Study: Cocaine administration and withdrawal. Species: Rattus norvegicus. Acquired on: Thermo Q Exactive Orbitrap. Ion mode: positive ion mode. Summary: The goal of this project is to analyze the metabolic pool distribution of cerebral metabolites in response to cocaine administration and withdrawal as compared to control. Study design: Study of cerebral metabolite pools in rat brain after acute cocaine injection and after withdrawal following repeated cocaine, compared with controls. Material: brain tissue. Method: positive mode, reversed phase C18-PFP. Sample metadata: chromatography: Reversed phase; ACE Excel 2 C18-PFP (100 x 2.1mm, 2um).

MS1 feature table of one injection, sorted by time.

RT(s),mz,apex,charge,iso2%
31,154.8,1.4e5,-,-
31,146.2,6.2e5,-,-
32,105.1,1.1e6,1,-
32,136.9,5.4e5,-,-
32,138.9,4.5e5,1,-
32,164.9,3.3e5,-,-
32,166.2,2.1e5,-,-
32,138.2,1.8e5,-,-
32,234.8,1.5e5,1,22
32,232.8,1.2e5,-,-
32,246.8,1.0e5,-,-
33,123.0,7.2e6,1,14
33,150.9,3.6e6,1,17
33,218.8,1.2e6,-,-
33,166.8,6.8e5,-,-
33,219.9,3.5e5,-,-
33,133.0,3.4e5,1,21
33,178.8,2.2e5,-,-
33,149.0,1.6e5,-,-
33,119.2,1.5e5,-,-
33,163.0,1.3e5,-,-
33,304.5,1.0e5,-,-
33,220.9,3.6e5,1,15
33,89.2,1.6e5,-,-
33,121.1,1.4e5,-,-
34,103.3,3.8e5,-,-
34,147.2,1.8e6,1,-
36,410.8,1.2e5,-,-
37,168.9,6.5e5,-,-
37,191.0,4.8e5,-,-
37,107.1,4.7e5,-,-
37,207.0,2.6e5,-,-
37,274.9,2.3e5,-,-
37,342.8,2.1e5,-,-
37,258.9,2.0e5,-,-
37,494.7,1.7e5,-,-
37,478.7,1.5e5,1,28
37,326.8,1.4e5,-,-
37,426.7,1.3e5,-,-
37,578.6,1.3e5,1,-
37,243.0,1.3e5,-,-
37,290.9,1.3e5,-,-
37,562.6,1.3e5,-,-
37,358.8,1.2e5,-,-
37,213.2,4.2e5,1,-
37,194.1,2.3e5,-,-
37,296.9,1.5e5,-,-
37,280.8,1.3e5,-,-
38,197.2,2.5e5,-,-
38,128.2,2.1e5,-,-
38,164.1,1.9e5,-,-
38,180.1,1.4e5,-,-
38,348.9,1.3e5,-,-
38,246.3,1.2e5,-,-
38,933.5,1.1e5,-,-
38,175.2,9.2e6,1,1
38,104.2,1.7e6,1,-
38,156.2,1.4e6,1,-
38,222.1,7.6e5,-,-
38,206.1,3.7e5,-,-
38,123.8,2.6e5,-,-
38,337.2,1.1e5,-,-
38,367.1,9.0e5,1,4
38,106.2,7.7e5,-,-
38,133.2,5.6e5,-,-
38,142.1,4.6e5,1,-
38,329.8,2.7e5,1,-
38,126.2,2.6e5,-,-
38,324.9,2.5e5,-,-
38,339.0,1.3e5,-,-
39,184.1,1.0e7,1,1
39,90.1,8.1e6,1,1
39,398.9,2.7e5,-,-
39,308.9,2.0e5,-,-
39,134.2,1.2e5,-,-
39,215.1,1.2e5,-,-
39,147.1,6.3e6,-,-
39,120.2,1.2e6,-,-
39,216.1,6.5e5,1,-
39,189.2,1.7e5,-,-
39,441.2,1.4e5,-,-
39,162.2,6.4e6,1,-
39,132.2,4.9e5,-,-
39,277.1,1.7e5,-,-
40,258.1,6.4e6,1,-
40,148.1,5.6e6,1,2
40,306.9,1.1e5,-,-
40,198.1,1.0e6,1,-
40,334.8,3.3e5,1,-
40,265.2,1.4e5,1,-
40,207.9,1.0e5,1,-
41,121.2,7.4e5,1,-
41,349.9,2.9e5,1,19
41,205.2,2.4e5,-,-
41,188.0,1.4e5,-,-
41,374.9,1.2e5,1,-
41,332.1,1.1e5,-,-
41,166.1,3.3e6,1,6
41,170.1,6.1e5,-,-
41,169.2,4.5e5,-,-
41,248.1,2.0e5,1,6
41,357.0,1.9e5,1,22
41,241.1,1.5e5,1,-
41,367.8,1.4e5,1,12
41,342.9,1.1e5,-,-
41,285.2,2.3e5,-,-
41,465.7,2.0e5,1,5
41,472.8,1.6e5,1,-
41,260.1,1.6e5,-,-
41,181.0,1.1e5,-,-
41,309.1,1.1e5,-,-
42,286.0,1.1e6,1,5
42,278.9,6.9e5,1,4
42,335.1,2.4e5,-,-
42,197.0,1.9e5,-,-
42,294.9,1.4e5,1,-
42,179.0,1.1e5,-,-
42,304.3,1.6e5,-,-
43,146.2,6.3e5,-,-
43,152.8,4.0e5,-,-
43,99.1,3.2e5,-,-
43,127.2,2.6e5,1,-
43,118.2,2.1e5,-,-
43,310.1,1.3e5,1,-
43,173.1,1.3e5,-,-
43,104.2,1.4e6,1,-
43,191.0,8.3e5,1,3
43,440.8,7.5e5,1,-
43,684.8,4.0e5,1,10
43,782.7,3.9e5,1,6
43,153.2,2.5e5,-,-
43,782.1,1.3e5,-,-
43,175.1,1.1e5,-,-
43,93.1,1.2e7,1,1
43,111.0,1.4e6,1,-
43,185.0,1.0e6,-,-
43,203.2,8.5e5,1,-
43,124.9,5.2e5,-,-
43,324.9,2.1e5,1,-
43,360.1,2.0e5,-,-
44,328.1,1.3e5,1,14
44,124.3,1.2e5,-,-
44,116.1,1.8e7,1,-
44,222.0,1.4e6,1,-
44,110.3,7.7e5,-,-
44,230.9,4.0e5,1,-
44,336.9,2.9e5,1,-
44,207.8,2.8e5,1,-
44,457.9,1.5e5,1,7
44,442.7,1.4e5,1,-
46,190.1,1.2e5,-,-
46,301.9,1.2e5,-,-
47,352.9,2.7e5,1,2
47,198.1,1.7e5,1,-
47,525.7,1.4e5,-,-
47,272.0,5.2e5,1,4
47,508.8,4.2e5,1,6
47,606.7,1.6e5,1,6
47,525.5,1.4e5,-,-
48,758.8,2.5e5,1,11
48,758.0,1.1e5,-,-
48,175.2,1.4e6,1,-
49,486.7,3.7e5,1,8
49,602.8,2.5e5,1,9
49,522.0,6.6e5,1,7
49,504.7,5.7e5,1,5
49,168.1,1.2e5,-,-
50,255.1,1.5e6,1,2
52,150.1,1.3e6,1,6
52,295.1,3.0e5,1,8
53,666.1,1.9e5,-,-
53,764.7,1.2e5,1,13
53,666.8,8.9e5,1,6
53,683.9,4.8e5,1,8
53,683.3,1.1e5,-,-
54,278.1,6.0e5,1,4
54,160.2,3.2e5,1,-
55,416.8,1.4e5,1,5
55,136.1,1.1e5,-,-
55,257.1,1.3e5,1,-
55,434.0,1.2e5,1,8
56,174.1,2.7e5,-,-
56,667.9,1.6e5,-,-
56,666.2,1.1e5,-,-
57,784.0,5.9e5,1,10
57,209.9,1.4e5,-,-
58,118.1,1.6e7,1,1
58,234.8,3.9e5,1,-
58,146.1,8.8e5,1,-
58,244.0,4.1e5,1,-
61,130.2,4.8e5,1,-
61,113.1,2.8e5,-,-
61,189.2,3.5e5,1,-
61,828.1,2.1e5,-,-
62,828.9,9.9e5,1,11
62,846.0,5.1e5,1,12
63,845.4,1.3e5,-,-
63,256.1,1.2e5,1,7
63,168.1,1.1e5,-,-
64,204.2,1.6e5,-,-
